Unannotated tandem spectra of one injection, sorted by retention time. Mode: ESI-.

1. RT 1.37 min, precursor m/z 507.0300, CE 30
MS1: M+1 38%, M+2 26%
dominant [50-100%]:
284.975
intermediate [15-50%]:
121.030
minor [0-15%]:
61.989 / 66.238 / 61.409

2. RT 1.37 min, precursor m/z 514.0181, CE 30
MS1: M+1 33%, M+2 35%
dominant [50-100%]:
61.988
intermediate [15-50%]:
91.165 / 104.914 / 72.817 / 94.521 / 63.358 / 76.329 / 188.478

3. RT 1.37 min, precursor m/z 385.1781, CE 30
dominant [50-100%]:
367.090 / 59.014
intermediate [15-50%]:
113.060 / 261.102

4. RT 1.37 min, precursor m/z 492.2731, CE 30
dominant [50-100%]:
59.014
intermediate [15-50%]:
61.988 / 235.875 / 152.036 / 59.059

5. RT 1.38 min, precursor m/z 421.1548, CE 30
dominant [50-100%]:
59.014 / 367.091 / 80.965 / 121.030
intermediate [15-50%]:
360.987 / 67.068

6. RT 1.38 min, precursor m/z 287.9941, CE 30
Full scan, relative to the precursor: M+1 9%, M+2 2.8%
dominant [50-100%]:
59.014
minor [0-15%]:
227.974 / 203.972

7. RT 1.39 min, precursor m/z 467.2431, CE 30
dominant [50-100%]:
59.014
intermediate [15-50%]:
58.737 / 63.599
minor [0-15%]:
52.680 / 98.243

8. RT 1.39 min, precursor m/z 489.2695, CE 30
dominant [50-100%]:
59.014 / 489.270
intermediate [15-50%]:
173.046 / 283.110 / 324.838 / 76.970 / 412.870 / 340.898 / 123.895 / 210.862 / 225.013

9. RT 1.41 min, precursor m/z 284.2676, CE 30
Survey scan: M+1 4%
dominant [50-100%]:
284.267
minor [0-15%]:
59.014 / 234.135 / 141.030

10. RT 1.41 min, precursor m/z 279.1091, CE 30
dominant [50-100%]:
71.182 / 136.100 / 268.896 / 68.517

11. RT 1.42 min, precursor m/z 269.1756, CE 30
dominant [50-100%]:
269.177
intermediate [15-50%]:
52.960

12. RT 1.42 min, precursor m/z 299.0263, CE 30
dominant [50-100%]:
59.014 / 283.997

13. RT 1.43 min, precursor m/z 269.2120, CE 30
dominant [50-100%]:
269.213
minor [0-15%]:
127.077

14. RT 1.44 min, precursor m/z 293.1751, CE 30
dominant [50-100%]:
59.014 / 233.103
minor [0-15%]:
293.178 / 191.071 / 163.004

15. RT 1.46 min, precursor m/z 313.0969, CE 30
dominant [50-100%]:
91.022
intermediate [15-50%]:
59.014 / 79.957 / 143.902
minor [0-15%]:
313.096 / 297.048 / 144.015 / 74.991 / 111.947 / 89.992

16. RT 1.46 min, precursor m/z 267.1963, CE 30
dominant [50-100%]:
267.197
intermediate [15-50%]:
71.962

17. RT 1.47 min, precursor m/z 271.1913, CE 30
dominant [50-100%]:
271.193 / 87.009 / 183.104
intermediate [15-50%]:
59.014 / 161.099

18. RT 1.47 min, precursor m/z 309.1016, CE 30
dominant [50-100%]:
150.989 / 291.093 / 291.196
intermediate [15-50%]:
219.052 / 209.120 / 237.012

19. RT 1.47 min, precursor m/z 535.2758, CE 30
dominant [50-100%]:
59.014 / 61.988 / 79.878 / 60.066

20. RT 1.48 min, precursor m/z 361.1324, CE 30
dominant [50-100%]:
361.132 / 59.014
minor [0-15%]:
301.025 / 310.892

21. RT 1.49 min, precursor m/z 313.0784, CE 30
dominant [50-100%]:
91.022
intermediate [15-50%]:
59.014
minor [0-15%]:
79.957 / 143.902 / 74.991 / 297.048

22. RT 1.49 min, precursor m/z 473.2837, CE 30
dominant [50-100%]:
59.014
intermediate [15-50%]:
473.283

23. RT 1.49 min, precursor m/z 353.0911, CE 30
dominant [50-100%]:
59.014
intermediate [15-50%]:
293.071 / 109.916 / 85.898

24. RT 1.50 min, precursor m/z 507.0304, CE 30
dominant [50-100%]:
284.973
minor [0-15%]:
61.988 / 59.014 / 281.248 / 243.127 / 183.974 / 322.195 / 268.257 / 409.032 / 249.742

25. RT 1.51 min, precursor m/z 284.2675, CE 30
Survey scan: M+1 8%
dominant [50-100%]:
284.267
intermediate [15-50%]:
59.014
minor [0-15%]:
57.114 / 55.437 / 131.689 / 112.562

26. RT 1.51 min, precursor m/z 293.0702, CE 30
dominant [50-100%]:
293.071 / 59.014 / 233.104 / 163.004
intermediate [15-50%]:
191.071 / 237.077 / 235.061 / 57.034 / 51.981

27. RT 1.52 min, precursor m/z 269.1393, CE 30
dominant [50-100%]:
72.994

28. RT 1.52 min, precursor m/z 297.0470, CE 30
dominant [50-100%]:
297.047 / 121.030 / 256.262 / 253.146 / 244.110 / 51.953

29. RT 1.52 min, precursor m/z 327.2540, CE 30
dominant [50-100%]:
327.258 / 59.014
intermediate [15-50%]:
143.902 / 79.958

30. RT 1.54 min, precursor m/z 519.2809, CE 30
dominant [50-100%]:
59.014 / 174.855 / 393.846
intermediate [15-50%]:
118.836 / 197.852

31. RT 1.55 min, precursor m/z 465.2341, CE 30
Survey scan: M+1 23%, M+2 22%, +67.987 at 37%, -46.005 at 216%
dominant [50-100%]:
61.988 / 59.014 / 410.192 / 108.864

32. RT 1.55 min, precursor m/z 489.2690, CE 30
dominant [50-100%]:
59.014 / 489.271 / 80.965
intermediate [15-50%]:
81.006

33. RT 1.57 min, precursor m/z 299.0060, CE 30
dominant [50-100%]:
217.003
intermediate [15-50%]:
59.014 / 282.996
minor [0-15%]:
281.174 / 180.790 / 207.883

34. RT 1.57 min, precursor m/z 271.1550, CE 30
dominant [50-100%]:
183.104 / 271.155

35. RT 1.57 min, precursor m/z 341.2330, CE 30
dominant [50-100%]:
341.229 / 52.452 / 162.976 / 168.590

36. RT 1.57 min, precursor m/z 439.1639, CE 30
dominant [50-100%]:
361.133
minor [0-15%]:
421.097 / 381.875 / 107.051 / 259.168 / 218.802

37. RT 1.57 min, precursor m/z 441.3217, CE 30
dominant [50-100%]:
425.076 / 61.988 / 59.014
intermediate [15-50%]:
363.131 / 357.013 / 129.153 / 376.181

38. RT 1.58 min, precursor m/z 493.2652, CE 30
dominant [50-100%]:
297.243 / 61.988
intermediate [15-50%]:
112.986 / 437.003
minor [0-15%]:
130.983 / 102.883 / 86.894

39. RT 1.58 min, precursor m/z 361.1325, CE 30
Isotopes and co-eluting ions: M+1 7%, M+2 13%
dominant [50-100%]:
361.133
minor [0-15%]:
59.014 / 97.066 / 216.273 / 95.937

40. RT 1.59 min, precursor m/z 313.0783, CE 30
dominant [50-100%]:
91.022
minor [0-15%]:
59.014 / 74.991

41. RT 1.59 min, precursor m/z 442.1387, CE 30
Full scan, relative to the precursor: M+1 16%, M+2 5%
dominant [50-100%]:
61.988
minor [0-15%]:
426.079 / 59.014 / 84.956

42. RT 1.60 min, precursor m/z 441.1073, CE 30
dominant [50-100%]:
425.076
intermediate [15-50%]:
59.014 / 363.132 / 441.107 / 357.011

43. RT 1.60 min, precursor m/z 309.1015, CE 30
dominant [50-100%]:
150.989
intermediate [15-50%]:
65.927 / 79.896 / 134.919 / 189.034

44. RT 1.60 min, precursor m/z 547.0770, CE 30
dominant [50-100%]:
59.014 / 138.125 / 61.988 / 407.042 / 100.934
intermediate [15-50%]:
153.134 / 159.848 / 336.833 / 86.947

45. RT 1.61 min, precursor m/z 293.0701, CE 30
dominant [50-100%]:
293.070
intermediate [15-50%]:
59.014
minor [0-15%]:
233.104 / 249.190

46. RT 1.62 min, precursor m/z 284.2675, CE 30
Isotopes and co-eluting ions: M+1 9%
dominant [50-100%]:
284.267
minor [0-15%]:
59.014 / 121.030 / 52.078

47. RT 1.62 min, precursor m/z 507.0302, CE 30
dominant [50-100%]:
284.974
intermediate [15-50%]:
61.988
minor [0-15%]:
281.251 / 345.736 / 138.841 / 427.059

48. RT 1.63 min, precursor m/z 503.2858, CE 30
dominant [50-100%]:
59.014
intermediate [15-50%]:
87.008 / 362.433 / 154.897

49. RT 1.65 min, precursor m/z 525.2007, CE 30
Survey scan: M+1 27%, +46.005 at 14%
dominant [50-100%]:
145.051 / 87.009
intermediate [15-50%]:
284.977 / 58.970 / 522.754

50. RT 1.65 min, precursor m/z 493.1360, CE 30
dominant [50-100%]:
112.986
intermediate [15-50%]:
59.014 / 90.067 / 71.146 / 76.772 / 57.385

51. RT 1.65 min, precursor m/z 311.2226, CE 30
dominant [50-100%]:
311.220 / 293.210
intermediate [15-50%]:
249.028

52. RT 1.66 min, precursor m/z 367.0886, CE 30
dominant [50-100%]:
367.088
minor [0-15%]:
59.014 / 65.233 / 118.639 / 83.838 / 130.431 / 103.376 / 81.175 / 136.666 / 75.575 / 72.772 / 78.184

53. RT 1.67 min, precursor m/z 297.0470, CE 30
dominant [50-100%]:
121.030 / 59.014 / 86.864 / 83.964

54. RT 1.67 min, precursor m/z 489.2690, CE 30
dominant [50-100%]:
489.271 / 59.014 / 80.965
intermediate [15-50%]:
61.988 / 358.977 / 97.065 / 282.354

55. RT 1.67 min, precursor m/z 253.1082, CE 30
dominant [50-100%]:
209.155 / 171.140
intermediate [15-50%]:
204.770

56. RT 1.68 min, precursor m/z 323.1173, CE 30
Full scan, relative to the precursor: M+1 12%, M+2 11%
dominant [50-100%]:
150.988
minor [0-15%]:
140.904 / 50.975 / 64.897

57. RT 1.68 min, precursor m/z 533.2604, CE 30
dominant [50-100%]:
112.986 / 120.109 / 87.009 / 344.268

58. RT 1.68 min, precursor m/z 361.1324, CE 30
dominant [50-100%]:
361.133 / 59.014
minor [0-15%]:
90.096 / 120.139 / 167.219

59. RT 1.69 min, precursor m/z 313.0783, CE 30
dominant [50-100%]:
91.022
intermediate [15-50%]:
59.014 / 295.229
minor [0-15%]:
127.143

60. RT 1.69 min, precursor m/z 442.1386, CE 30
dominant [50-100%]:
426.079 / 61.988
intermediate [15-50%]:
59.014 / 410.076 / 427.075 / 427.857 / 70.971

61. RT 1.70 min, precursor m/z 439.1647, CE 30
dominant [50-100%]:
361.133 / 395.293 / 61.988 / 421.109 / 135.165 / 51.078 / 413.969 / 55.905 / 115.995

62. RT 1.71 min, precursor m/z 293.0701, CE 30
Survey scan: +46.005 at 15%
dominant [50-100%]:
293.070
intermediate [15-50%]:
59.014
minor [0-15%]:
270.104 / 94.018 / 52.924

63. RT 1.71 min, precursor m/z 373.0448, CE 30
dominant [50-100%]:
357.013
intermediate [15-50%]:
59.014 / 225.008
minor [0-15%]:
373.047 / 99.045

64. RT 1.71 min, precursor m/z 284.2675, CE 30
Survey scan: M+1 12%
dominant [50-100%]:
284.268
intermediate [15-50%]:
59.014
minor [0-15%]:
87.009 / 121.030 / 88.106

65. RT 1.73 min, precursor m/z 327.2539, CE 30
dominant [50-100%]:
327.257 / 59.014
intermediate [15-50%]:
309.244 / 143.168 / 111.092

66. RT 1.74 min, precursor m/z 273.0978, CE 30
dominant [50-100%]:
59.014 / 273.100 / 213.078 / 87.009
intermediate [15-50%]:
169.087 / 225.040

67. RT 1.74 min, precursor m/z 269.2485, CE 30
dominant [50-100%]:
269.249
minor [0-15%]:
72.993

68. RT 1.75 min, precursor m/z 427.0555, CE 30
dominant [50-100%]:
427.055
intermediate [15-50%]:
59.014 / 367.092 / 239.392 / 227.511
minor [0-15%]:
76.278 / 197.408

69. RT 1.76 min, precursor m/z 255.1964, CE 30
dominant [50-100%]:
255.232
intermediate [15-50%]:
255.196
minor [0-15%]:
255.122 / 255.260

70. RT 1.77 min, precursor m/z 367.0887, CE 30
dominant [50-100%]:
367.089
minor [0-15%]:
351.056 / 323.258 / 76.053

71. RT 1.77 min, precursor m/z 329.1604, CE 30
dominant [50-100%]:
59.014 / 329.163
intermediate [15-50%]:
143.071 / 87.009

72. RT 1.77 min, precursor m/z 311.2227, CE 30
dominant [50-100%]:
311.221
intermediate [15-50%]:
103.077 / 177.947 / 150.807

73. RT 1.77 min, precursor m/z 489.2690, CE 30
dominant [50-100%]:
489.271
intermediate [15-50%]:
80.965 / 87.009 / 143.072

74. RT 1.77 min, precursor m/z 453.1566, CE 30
dominant [50-100%]:
453.155
intermediate [15-50%]:
53.382 / 206.965 / 149.370

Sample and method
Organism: Caenorhabditis elegans
MS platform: Thermo Orbitrap ID-X Tribrid
Study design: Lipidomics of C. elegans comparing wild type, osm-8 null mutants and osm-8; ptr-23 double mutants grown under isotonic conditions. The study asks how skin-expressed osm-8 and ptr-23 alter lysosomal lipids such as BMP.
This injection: medium: NGM plates with OP50, 51 mM NaCl; time: day 1 adult; genotype: osm-8(dr170) mutant; material: whole worms (day 1 adults); method: negative mode lipidomics, C18
Dataset: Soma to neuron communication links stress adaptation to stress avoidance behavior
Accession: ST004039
